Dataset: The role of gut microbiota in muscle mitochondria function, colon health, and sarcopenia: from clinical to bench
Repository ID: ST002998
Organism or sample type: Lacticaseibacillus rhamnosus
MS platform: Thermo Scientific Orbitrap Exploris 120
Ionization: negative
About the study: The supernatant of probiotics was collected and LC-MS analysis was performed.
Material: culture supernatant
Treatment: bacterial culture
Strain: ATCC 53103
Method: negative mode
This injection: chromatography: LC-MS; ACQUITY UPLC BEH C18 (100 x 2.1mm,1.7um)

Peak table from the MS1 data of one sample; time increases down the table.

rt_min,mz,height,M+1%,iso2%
2.43,171.0,3.8e5,-,-
2.43,452.3,3.4e5,-,-
2.43,431.2,3.3e5,-,-
2.43,176.0,3.2e5,-,-
2.43,212.1,1.7e5,-,-
2.44,203.1,2.0e5,-,-
2.45,316.2,9.8e5,-,-
2.45,329.2,5.1e5,-,-
2.45,421.2,2.0e5,-,-
2.45,252.1,1.5e5,-,-
2.45,118.1,9.7e4,-,-
2.46,321.1,7.9e5,18,-
2.46,557.3,6.4e5,33,-
2.46,173.1,5.1e5,-,-
2.46,175.1,1.7e5,-,-
2.46,423.2,1.5e5,-,-
2.46,600.3,1.1e5,-,-
2.46,163.0,1.0e5,-,-
2.46,415.2,9.3e4,-,-
2.47,281.3,2.4e5,-,-
2.47,473.2,4.9e4,-,-
2.48,255.2,5.8e5,-,-
2.48,272.2,2.5e5,-,-
2.48,312.1,2.1e5,-,-
2.48,442.3,1.9e5,-,-
2.48,257.1,1.8e5,-,-
2.48,151.1,7.1e4,-,-
2.49,215.1,1.3e6,-,-
2.49,196.1,2.8e5,-,-
2.49,291.1,2.6e5,-,-
2.49,285.2,2.3e5,-,-
2.49,371.1,1.7e5,-,-
2.49,438.2,1.0e5,-,-
2.50,184.1,6.7e5,-,-
2.50,214.1,4.3e5,-,-
2.50,389.2,3.2e5,-,-
2.50,785.5,2.4e5,-,-
2.50,417.2,2.1e5,-,-
2.50,619.3,1.3e5,-,-
2.50,544.3,8.3e4,-,-
2.51,105.0,1.5e6,6,-
2.51,274.1,4.7e5,-,-
2.51,183.1,4.1e5,-,-
2.51,427.1,2.9e5,-,-
2.51,745.4,2.2e5,35,-
2.51,477.2,1.9e5,-,-
2.51,290.1,1.9e5,-,-
2.51,448.2,1.7e5,-,-
2.51,339.1,1.2e5,-,-
2.51,134.0,8.2e4,-,-
2.53,193.1,1.3e6,-,-
2.53,223.1,6.6e5,-,-
2.53,512.2,2.0e5,-,-
2.53,205.1,1.9e5,-,-
2.53,491.2,1.6e5,-,-
2.53,348.1,6.1e4,-,-
2.53,336.1,5.2e4,-,-
2.54,284.1,7.8e5,-,-
2.54,452.2,4.1e5,-,-
2.54,535.2,3.6e5,-,-
2.54,437.3,3.2e5,-,-
2.54,326.2,3.0e5,-,-
2.54,271.1,2.7e5,-,-
2.54,461.2,1.6e5,-,-
2.54,476.3,1.4e5,-,-
2.54,492.2,1.2e5,-,-
2.54,439.2,1.1e5,-,-
2.54,636.3,6.5e4,-,-
2.54,350.2,5.1e4,-,-
2.55,313.1,6.6e5,-,-
2.55,250.1,3.6e5,-,-
2.55,367.1,2.9e5,-,-
2.55,431.2,2.4e5,-,-
2.55,343.1,2.0e5,-,-
2.55,551.2,1.4e5,-,-
2.55,293.2,8.7e4,-,-
2.55,412.2,7.3e4,-,-
2.55,625.3,6.8e4,-,-
2.55,145.1,5.2e4,-,-
2.55,299.1,4.5e4,-,-
2.56,86.0,9.8e4,-,-
2.56,789.4,7.3e4,-,-
2.56,139.1,5.3e4,-,-
2.57,468.2,1.4e6,20,-
2.57,398.1,1.1e6,19,-
2.57,337.1,2.4e5,-,-
2.57,197.1,2.2e5,-,-
2.57,801.5,1.9e5,-,-
2.57,370.1,1.4e5,-,-
2.57,278.1,5.2e4,-,-
2.58,216.1,4.8e5,-,-
2.58,305.1,3.8e5,-,-
2.58,234.1,3.5e5,-,-
2.58,411.2,1.8e5,-,-
2.59,241.1,1.2e6,-,-
2.59,247.1,5.8e5,-,-
2.59,222.0,3.5e5,-,-
2.60,297.2,1.4e5,-,-
2.61,316.2,1.3e6,-,-
2.61,224.1,1.2e6,-,-
2.61,142.1,1.2e6,-,-
2.61,415.2,1.2e6,-,-
2.61,210.1,1.1e6,-,-
2.61,246.1,8.6e5,-,-
2.61,363.1,8.4e5,-,-
2.61,338.2,8.0e5,-,-
2.61,229.1,7.8e5,-,-
2.61,360.2,7.0e5,-,-
2.61,256.1,6.4e5,-,-
2.61,397.2,5.7e5,-,-
2.61,498.3,5.2e5,-,-
2.61,276.1,4.8e5,-,-
2.61,442.3,4.3e5,-,-
2.61,279.1,4.0e5,-,-
2.61,169.1,3.9e5,-,-
2.61,376.2,3.8e5,-,-
2.61,478.2,3.6e5,-,-
2.61,281.1,3.2e5,-,-
2.61,516.2,3.0e5,-,-
2.61,428.2,2.8e5,-,-
2.61,506.3,2.8e5,53,-
2.61,579.4,2.7e5,-,-
2.61,521.2,2.6e5,-,-
2.61,418.2,2.6e5,-,-
2.61,198.1,2.6e5,-,-
2.61,326.2,2.5e5,-,-
2.61,464.2,2.5e5,-,-
2.61,273.1,2.5e5,-,-
2.61,249.0,2.2e5,-,-
2.61,230.1,2.2e5,-,-
2.61,336.2,2.1e5,-,-
2.61,444.2,1.9e5,-,-
2.63,288.2,1.4e6,-,-
2.63,72.0,1.3e6,-,-
2.63,257.2,1.3e6,-,-
2.63,344.1,1.2e6,-,-
2.63,235.1,8.6e5,-,-
2.63,207.0,8.4e5,-,-
2.63,367.1,4.7e5,-,-
2.63,341.1,3.6e5,-,-
2.63,270.1,3.1e5,-,-
2.63,290.1,2.5e5,-,-
2.63,237.1,1.9e5,-,-
2.63,185.1,1.9e5,-,-
2.63,263.1,1.7e5,-,-
2.63,280.1,1.6e5,-,-
2.64,313.1,1.5e6,15,16
2.64,523.3,6.9e5,22,-
2.64,255.2,6.2e5,-,-
2.64,268.1,3.1e5,-,-
2.64,223.1,3.0e5,-,-
2.64,248.1,3.0e5,-,-
2.64,206.1,2.7e5,-,-
2.64,285.1,2.4e5,-,-
2.64,457.2,2.3e5,-,-
2.64,260.1,2.2e5,-,-
2.64,423.1,2.0e5,-,-
2.64,470.2,1.6e5,-,-
2.64,239.1,1.5e5,-,-
2.65,272.1,1.4e6,-,-
2.65,291.1,1.2e6,28,-
2.65,172.0,1.1e6,-,-
2.65,342.2,6.4e5,-,-
2.65,154.0,2.1e5,-,-
2.65,306.1,1.8e5,-,-
2.65,125.0,8.5e4,-,-
2.66,429.2,1.4e6,31,24
2.66,265.1,3.9e5,-,-
2.66,334.1,3.8e5,-,-
2.66,545.3,3.6e5,-,-
2.66,368.2,3.6e5,-,-
2.66,200.1,3.3e5,-,-
2.66,655.2,2.9e5,-,-
2.66,522.2,2.4e5,-,-
2.66,393.1,1.9e5,-,-
2.66,484.3,1.9e5,-,-
2.66,555.3,1.3e5,-,-
2.67,462.2,1.5e6,21,-
2.67,179.1,1.5e6,-,-
2.67,486.2,1.4e6,-,-
2.67,128.0,1.4e6,-,-
2.67,343.2,1.3e6,-,-
2.67,448.2,1.0e6,26,-
2.67,424.2,1.0e6,25,-
2.67,357.2,1.0e6,-,-
2.67,508.2,9.7e5,-,-
2.67,240.1,8.9e5,-,-
2.67,455.2,8.9e5,18,-
2.67,244.1,7.3e5,-,-
2.67,184.1,6.9e5,-,-
2.67,445.2,4.7e5,-,-
2.67,458.3,4.6e5,-,-
2.67,454.2,4.5e5,-,-
2.67,211.1,4.2e5,-,-
2.67,526.3,4.2e5,43,-
2.67,99.0,4.0e5,-,-
2.67,330.2,3.8e5,-,-
2.67,320.1,3.6e5,-,-
2.67,361.1,3.5e5,-,-
2.67,345.1,3.0e5,-,-
2.67,417.2,2.7e5,-,-
2.67,196.1,2.4e5,-,-
2.67,587.2,2.4e5,-,-
2.67,541.3,2.3e5,-,-
2.67,195.1,2.0e5,-,-
2.67,262.1,2.0e5,-,-
2.67,319.1,1.7e5,-,-
2.67,364.1,1.4e5,-,-
2.67,208.1,1.3e5,-,-
2.67,536.3,1.3e5,-,-
2.68,355.2,1.5e6,37,-
2.68,221.1,1.4e6,-,-
2.68,310.1,1.0e6,-,-
2.68,269.1,1.0e6,-,-
2.68,259.1,8.0e5,-,-
2.68,560.3,7.5e5,-,-
2.68,371.2,7.4e5,-,-
2.68,373.2,6.6e5,-,-
2.68,482.3,6.2e5,-,-
2.68,538.3,6.1e5,25,-
2.68,309.2,5.7e5,-,-
2.68,440.2,5.7e5,-,-
2.68,220.1,5.7e5,-,-
2.68,199.1,5.1e5,-,-
2.68,437.3,4.6e5,-,-
2.68,307.1,4.5e5,-,-
2.68,312.2,4.2e5,-,-
2.68,687.4,3.9e5,-,-
2.68,301.1,3.4e5,-,-
2.68,652.4,3.4e5,-,-
2.68,763.5,3.3e5,-,-
2.68,317.1,2.9e5,-,-
2.68,512.3,2.8e5,-,-
2.68,589.3,2.7e5,-,-
2.68,238.1,2.6e5,-,-
2.68,347.1,2.5e5,-,-
2.68,346.2,2.2e5,-,-
2.68,209.1,2.1e5,-,-
2.68,327.2,1.8e5,-,-
2.68,271.1,1.6e5,-,-
2.69,159.0,1.5e6,-,-
2.69,189.1,1.3e6,-,-
2.69,212.1,9.6e5,-,-
2.69,228.1,4.8e5,-,-
2.69,636.3,4.2e5,-,-
2.69,364.3,4.2e5,-,-
2.69,413.2,3.7e5,-,-
2.69,414.2,3.5e5,-,-
2.69,441.2,3.0e5,-,-
2.69,145.0,1.8e5,-,-
2.69,366.2,1.4e5,-,-
2.69,599.3,1.1e5,-,-
2.70,146.0,1.5e6,-,-
2.70,251.1,1.5e6,-,-
2.70,383.2,1.5e6,16,-
2.70,438.2,1.1e6,25,-
2.70,157.1,9.3e5,-,-
2.70,258.1,7.6e5,-,-
2.70,170.0,3.5e5,-,-
2.70,471.2,3.2e5,-,-
2.70,135.0,3.0e5,-,-
2.70,293.2,2.5e5,-,-
2.70,409.2,1.8e5,-,-
2.70,266.1,1.7e5,-,-
2.71,250.1,1.2e6,-,-
2.71,277.1,1.0e6,13,-
2.71,245.1,6.0e5,-,-
2.71,476.2,2.4e5,-,-
2.71,297.2,1.5e5,-,-
2.72,126.0,8.6e5,-,-
2.72,243.1,6.4e5,-,-
2.72,255.2,5.5e5,-,-
2.72,427.2,5.4e5,-,-
2.72,222.1,4.5e5,-,-
2.72,370.1,3.0e5,-,-
2.72,82.0,2.8e5,-,-
2.72,412.1,2.3e5,-,-
2.75,246.1,6.0e5,-,-
2.75,369.2,5.8e5,-,-
2.75,134.1,1.2e5,-,-
2.76,74.0,1.1e6,-,-
2.76,268.2,7.8e5,-,-
2.76,515.3,3.0e5,-,-
2.76,331.1,1.6e5,-,-
2.77,340.1,1.3e6,14,-
2.77,338.1,8.6e5,-,-
2.77,381.1,6.6e5,-,-
2.77,379.2,4.4e5,-,-
2.77,247.2,4.0e5,-,-
2.77,299.1,4.0e5,-,-
2.77,372.1,2.4e5,-,-
2.77,559.3,2.3e5,-,-
2.77,454.2,2.1e5,-,-
2.77,260.1,2.0e5,-,-
2.78,437.2,1.2e6,25,-
2.78,398.2,1.1e6,-,-
2.78,175.0,8.0e5,-,-
2.78,207.1,6.8e5,-,-
2.78,439.2,6.7e5,-,-
2.78,181.1,6.6e5,-,-
2.78,351.2,5.3e5,-,-
2.78,292.1,1.7e5,-,-
2.79,283.2,8.3e5,-,-
2.79,395.2,7.8e5,-,-
2.79,359.2,5.8e5,-,-
2.79,407.2,5.7e5,17,-
2.79,448.2,5.6e5,-,-
2.79,332.2,5.4e5,-,-
2.79,492.3,5.4e5,22,-
2.79,472.2,4.0e5,-,-
2.79,253.1,3.9e5,-,-
2.79,256.1,3.4e5,-,-
2.79,444.2,3.4e5,21,-
2.79,232.1,2.6e5,-,-
2.79,295.1,2.1e5,-,-
2.79,337.2,1.7e5,-,-
2.79,481.2,1.6e5,-,-
2.79,297.2,1.3e5,-,-
2.79,274.1,1.2e5,-,-
2.80,307.1,1.4e6,-,-
2.80,221.1,8.9e5,-,-
2.80,328.2,7.8e5,-,-
2.80,231.1,6.6e5,-,-
2.80,465.2,5.5e5,-,-
2.80,462.2,5.2e5,-,-
2.80,432.2,5.2e5,27,-
2.80,261.1,5.1e5,-,-
2.80,434.2,4.8e5,19,-
2.80,441.1,4.4e5,19,-
2.80,421.1,4.3e5,-,-
2.80,294.1,3.4e5,-,-
2.80,235.1,3.3e5,-,-
2.80,346.2,3.3e5,-,-
2.80,304.0,2.7e5,-,-
2.80,83.0,2.3e5,-,-
2.80,468.2,2.2e5,-,-
2.80,366.2,2.0e5,-,-
2.80,70.0,1.5e5,-,-
2.80,269.2,1.3e5,-,-
2.80,206.1,1.3e5,-,-
2.80,545.3,1.1e5,-,-
2.80,290.1,1.0e5,-,-
2.80,223.1,1.0e5,-,-
2.80,275.1,9.3e4,-,-
2.80,511.3,7.2e4,-,-
2.80,506.3,7.1e4,-,-
2.81,262.1,8.4e5,-,-
2.81,418.1,4.8e5,-,-
2.81,224.1,2.5e5,-,-
2.81,273.1,1.9e5,-,-
2.81,499.3,1.5e5,-,-
2.81,256.2,1.3e5,-,-
2.81,476.2,1.2e5,-,-
2.81,599.3,9.1e4,-,-
2.82,623.3,8.2e5,33,-
2.82,400.1,5.8e5,-,-
2.82,356.1,3.1e5,-,-
2.82,326.1,2.7e5,-,-
2.84,334.1,2.7e5,-,-
2.84,413.2,2.2e5,-,-
2.84,518.3,9.9e4,-,-
2.84,96.0,6.4e4,-,-
2.84,719.4,4.9e4,-,-
2.85,241.1,1.2e6,-,-
2.85,264.1,8.9e5,-,-
2.85,397.2,4.5e5,-,-
2.85,525.3,3.0e5,-,-
2.85,284.3,1.0e5,-,-
2.85,86.0,8.8e4,-,-
2.86,389.2,1.1e6,-,-
2.86,111.0,6.7e5,-,-
2.86,186.0,4.4e5,-,-
2.86,524.3,4.3e5,-,-
2.86,485.1,2.3e5,-,-
2.86,387.1,1.5e5,-,-
2.86,183.1,1.1e5,-,-
2.86,537.2,1.0e5,-,-
2.87,313.1,1.1e6,-,-
2.87,74.0,9.4e5,-,-
2.87,148.0,6.7e5,-,-
2.87,395.1,6.6e5,-,-
2.87,451.2,4.8e5,-,-
2.87,556.1,2.8e5,-,-
2.87,291.0,1.1e5,-,-
2.87,616.3,8.0e4,-,-
2.88,142.1,1.1e6,-,-
2.88,593.2,5.1e5,-,-
2.88,195.1,3.1e5,-,-
2.88,488.2,2.2e5,-,-
2.88,250.1,1.8e5,-,-
2.88,428.2,1.7e5,-,-
2.88,549.2,7.3e4,-,-
2.89,347.1,1.4e6,-,-
2.89,323.1,9.1e5,-,-
2.89,287.1,4.8e5,-,-
2.89,432.2,3.3e5,-,-
2.89,377.2,3.1e5,-,-
2.89,271.2,4.7e4,-,-
2.90,141.0,1.0e6,-,-
2.90,277.1,5.7e5,-,-
